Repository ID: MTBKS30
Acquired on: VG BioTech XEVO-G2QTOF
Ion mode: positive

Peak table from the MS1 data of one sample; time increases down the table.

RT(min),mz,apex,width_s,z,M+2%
3.03,339.109,5.0e2,1,-,-
3.03,111.020,4.8e2,1,-,-
3.03,153.127,3.5e2,1,-,-
3.03,287.055,3.3e2,2,-,-
3.03,186.952,2.9e2,1,-,-
3.04,776.197,2.9e2,0,1,-
3.04,795.176,3.9e2,2,-,-
3.04,339.104,6.1e2,3,-,-
3.04,596.165,6.1e2,2,-,-
3.04,377.063,6.1e2,3,-,-
3.04,776.188,3.2e2,1,-,-
3.06,175.147,4.6e2,1,1,-
3.07,171.990,3.4e2,1,-,-
3.07,612.158,6.0e2,1,-,-
3.07,181.050,5.8e2,2,-,-
3.07,919.271,3.0e2,2,1,-
3.07,400.158,3.1e2,1,-,-
3.08,393.058,6.1e2,2,-,-
3.08,181.085,4.0e2,1,-,-
3.08,381.062,2.9e2,1,-,-
3.08,760.219,3.1e2,2,-,-
3.09,202.949,3.0e2,2,-,-
3.09,181.045,4.9e2,1,-,-
3.09,393.067,3.2e2,1,-,-
3.10,449.103,5.9e2,1,-,-
3.10,127.076,3.5e2,1,-,-
3.10,182.984,3.5e2,3,-,-
3.11,110.021,4.5e2,1,-,-
3.11,169.976,4.6e2,1,-,-
3.12,131.067,3.1e2,1,-,-
3.12,612.163,4.3e2,1,-,-
3.12,131.070,3.8e2,3,-,-
3.12,148.048,3.4e2,3,-,-
3.12,372.165,3.7e2,2,-,-
3.13,380.017,3.0e2,2,-,-
3.15,613.164,3.0e2,3,-,-
3.16,612.175,5.4e2,1,-,-
3.16,795.180,4.4e2,3,-,-
3.16,595.152,5.8e2,3,1,17
3.16,355.105,5.5e2,1,-,-
